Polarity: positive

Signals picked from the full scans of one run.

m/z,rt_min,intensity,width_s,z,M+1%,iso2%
197.978,17.69,1.3e1,7,-,-,-
603.556,17.70,3.5e1,8,-,-,-
538.525,17.70,3.3e1,5,-,-,-
619.578,17.70,3.3e1,10,-,-,-
588.557,17.70,2.8e1,4,-,-,-
469.929,17.70,2.7e1,7,-,-,-
326.888,17.70,2.2e1,4,-,-,-
124.088,17.70,1.4e1,7,-,-,-
589.542,17.71,3.0e1,13,-,-,-
567.565,17.71,3.0e1,3,-,-,-
656.619,17.71,2.5e1,3,-,-,-
660.628,17.72,3.3e1,7,-,-,-
548.524,17.72,3.0e1,8,-,-,-
551.521,17.72,2.7e1,4,-,-,-
595.597,17.72,2.9e1,4,-,-,-
635.632,17.72,2.9e1,6,-,-,-
586.518,17.72,2.7e1,6,-,-,-
525.525,17.72,1.4e1,5,-,-,-
597.486,17.72,1.2e1,5,-,-,-
624.636,17.73,3.4e1,10,-,-,-
615.555,17.73,2.7e1,8,-,-,-
551.538,17.73,2.5e1,4,-,-,-
570.476,17.73,1.3e1,6,-,-,-
669.638,17.73,1.2e1,5,-,-,-
130.088,17.73,9.4e0,5,-,-,-
616.572,17.74,3.3e1,4,-,-,-
666.687,17.74,3.0e1,4,-,-,-
494.470,17.74,1.9e1,8,-,-,-
720.727,17.74,1.3e1,4,-,-,-
497.503,17.74,1.2e1,3,-,-,-
709.741,17.74,6.5e0,4,-,-,-
561.505,17.75,2.5e1,4,-,-,-
633.595,17.75,2.5e1,6,-,-,-
573.513,17.75,2.3e1,3,-,-,-
569.583,17.75,1.4e1,6,-,-,-
331.210,17.75,1.2e1,6,-,-,-
637.517,17.75,1.0e1,2,-,-,-
492.469,17.75,1.0e1,4,-,-,-
621.617,17.76,3.3e1,2,-,-,-
602.564,17.76,3.2e1,10,-,-,-
547.485,17.76,2.2e1,4,-,-,-
535.497,17.76,1.8e1,4,-,-,-
556.577,17.76,1.7e1,4,-,-,-
339.348,17.76,1.5e1,4,-,-,-
670.648,17.77,1.3e1,3,-,-,-
545.478,17.77,1.3e1,3,-,-,-
558.487,17.77,1.2e1,3,-,-,-
554.572,17.77,3.1e1,9,-,-,-
595.584,17.77,3.0e1,3,-,-,-
522.511,17.77,2.4e1,9,-,-,-
466.442,17.77,8.1e0,4,-,-,-
539.536,17.78,2.2e1,8,-,-,-
579.567,17.79,3.5e1,5,-,-,-
170.097,17.79,1.3e1,4,-,-,-
400.810,17.83,3.5e1,3,-,-,-
407.811,17.83,1.9e1,2,-,-,-
124.959,17.83,2.8e1,4,-,-,-
163.990,17.84,2.0e1,3,-,-,-
429.750,17.87,1.8e1,3,-,-,-
109.022,17.87,1.2e1,5,-,-,-
272.881,17.88,3.1e1,5,-,-,-
124.963,17.88,1.8e1,5,-,-,-
113.020,17.89,9.3e0,5,-,-,-
125.966,17.91,2.3e1,4,-,-,-
291.859,17.91,1.3e1,5,-,-,-
301.893,17.92,2.0e1,7,-,-,-
140.997,17.92,2.0e1,7,-,-,-
122.967,17.92,1.2e1,4,-,-,-
727.575,17.92,8.1e0,3,-,-,-
179.989,17.92,7.7e0,4,-,-,-
521.716,17.92,7.1e0,4,-,-,-
110.520,17.93,3.4e1,14,-,-,-
153.003,17.93,2.0e1,3,-,-,-
355.269,17.94,4.1e0,4,-,-,-
137.964,17.94,1.4e1,4,-,-,-
148.968,17.94,1.0e1,5,-,-,-
160.970,17.95,1.8e1,4,-,-,-
359.828,17.95,9.7e0,6,-,-,-
108.964,17.95,9.1e0,8,-,-,-
143.040,17.95,7.9e0,5,-,-,-
354.313,17.95,7.1e0,6,-,-,-
432.819,17.95,4.1e0,6,-,-,-
144.982,17.96,2.6e1,9,-,-,-
152.996,17.96,2.3e1,3,-,-,-
375.818,17.96,1.3e1,3,-,-,-
302.844,17.96,9.1e0,4,-,-,-
155.989,17.97,2.5e1,10,-,-,-
176.975,17.97,1.9e1,9,-,-,-
271.900,17.97,1.8e1,4,-,-,-
364.812,17.97,1.1e1,3,-,-,-
336.819,17.97,6.1e0,4,-,-,-
480.726,17.98,3.1e1,5,-,-,-
217.867,17.98,1.7e1,4,-,-,-
172.954,17.98,1.6e1,3,-,-,-
109.021,17.99,1.7e1,8,-,-,-
151.955,17.99,1.4e1,5,-,-,-
523.716,17.99,7.1e0,5,-,-,-
131.969,17.99,3.3e1,2,-,-,-
260.878,17.99,3.2e1,6,-,-,-
238.365,17.99,1.0e1,5,-,-,-
131.931,17.99,1.0e1,5,-,-,-
121.964,17.99,8.2e0,4,-,-,-
103.953,17.99,7.1e0,3,-,-,-
244.867,18.00,1.8e1,6,-,-,-
206.437,18.00,1.2e1,4,-,-,-
225.888,18.00,6.1e0,3,-,-,-
104.961,18.00,5.1e0,5,-,-,-
230.890,18.01,1.6e1,7,-,-,-
449.819,18.01,1.3e1,5,-,-,-
136.463,18.01,1.1e1,4,-,-,-
146.978,18.02,1.9e1,9,-,-,-
219.928,18.02,8.1e0,4,-,-,-
102.512,18.02,4.7e0,5,-,-,-
357.285,18.02,3.0e0,5,-,-,-
102.016,18.03,1.0e1,3,-,-,-
100.016,18.03,7.1e0,4,-,-,-
149.956,18.04,3.6e1,7,-,-,-
509.721,18.04,3.2e1,5,-,-,-
160.967,18.04,8.1e0,4,-,-,-
355.289,18.04,8.1e0,4,-,-,-
261.877,18.05,1.2e1,3,-,-,-
153.953,18.05,1.3e1,3,-,-,-
111.518,18.06,8.6e0,5,-,-,-
127.455,18.07,1.3e1,4,-,-,-
180.996,18.07,1.3e1,4,-,-,-
206.929,18.07,9.1e0,5,-,-,-
103.958,18.07,7.1e0,6,-,-,-
276.910,18.08,3.6e1,5,-,-,-
126.967,18.08,1.9e1,3,-,-,-
127.966,18.08,1.0e1,5,-,-,-
100.011,18.08,7.1e0,8,-,-,-
521.715,18.08,5.1e0,4,-,-,-
125.963,18.09,7.1e0,5,-,-,-
318.800,18.10,2.8e1,10,-,-,-
410.784,18.10,1.0e1,3,-,-,-
420.799,18.10,9.1e0,5,-,-,-
234.954,18.10,8.1e0,5,-,-,-
463.735,18.11,5.1e0,4,-,-,-
509.731,18.12,3.4e1,5,-,-,-
136.460,18.12,1.2e1,6,-,-,-
155.977,18.12,8.4e0,6,-,-,-
406.795,18.13,2.0e1,3,-,-,-
217.867,18.13,1.1e1,6,-,-,-
330.809,18.14,8.1e0,4,-,-,-
183.988,18.15,1.6e1,6,-,-,-
193.922,18.15,1.0e1,4,-,-,-
185.986,18.15,1.0e1,5,-,-,-
160.968,18.15,7.1e0,6,-,-,-
101.960,18.15,5.1e0,3,-,-,-
153.950,18.16,1.1e1,3,-,-,-
125.471,18.16,4.1e0,6,-,-,-
185.993,18.16,9.0e0,6,-,-,-
480.732,18.17,1.8e1,5,-,-,-
108.965,18.17,1.2e1,4,-,-,-
125.971,18.18,1.2e1,5,-,-,-
158.005,18.18,1.1e1,5,-,-,-
242.890,18.18,1.1e1,3,-,-,-
107.959,18.18,5.1e0,3,-,-,-
289.886,18.19,8.1e0,5,-,-,-
149.958,18.20,1.9e1,4,-,-,-
411.764,18.20,5.1e0,4,-,-,-
139.006,18.20,5.1e0,4,-,-,-
115.968,18.21,3.1e1,9,-,-,-
169.982,18.21,1.5e1,5,-,-,-
702.626,18.21,3.0e0,5,-,-,-
183.982,18.22,1.1e1,4,-,-,-
365.791,18.22,6.1e0,2,-,-,-
180.999,18.22,4.1e0,3,-,-,-
156.966,18.23,1.7e1,6,-,-,-
297.871,18.24,5.1e0,3,-,-,-
405.784,18.24,3.0e0,4,-,-,-
241.888,18.25,2.3e1,9,-,-,-
406.795,18.25,1.2e1,4,-,-,-
338.845,18.25,7.1e0,5,-,-,-
420.785,18.25,6.6e0,3,-,-,-
271.897,18.25,5.1e0,5,-,-,-
102.016,18.25,5.1e0,4,-,-,-
421.830,18.25,3.0e0,4,-,-,-
131.972,18.26,1.4e1,7,-,-,-
146.944,18.26,5.3e0,4,-,-,-
282.224,18.26,2.0e0,4,-,-,-
172.002,18.26,1.1e1,3,-,-,-
111.517,18.26,4.1e0,10,-,-,-
451.735,18.26,4.1e0,4,-,-,-
117.936,18.27,1.6e1,3,-,-,-
264.873,18.27,1.2e1,2,-,-,-
108.964,18.27,7.1e0,6,-,-,-
276.894,18.28,1.7e1,3,-,-,-
101.974,18.28,5.1e0,3,-,-,-
149.958,18.30,1.3e1,5,-,-,-
280.878,18.30,4.1e0,5,-,-,-
145.934,18.31,3.5e1,5,-,-,-
304.895,18.31,1.6e1,6,-,-,-
184.988,18.31,1.4e1,5,-,-,-
153.945,18.32,4.2e0,9,-,-,-
287.895,18.32,2.8e1,5,-,-,-
137.974,18.32,1.2e1,4,-,-,-
131.933,18.32,5.1e0,4,-,-,-
176.970,18.32,3.0e0,4,-,-,-
241.893,18.33,1.7e1,6,-,-,-
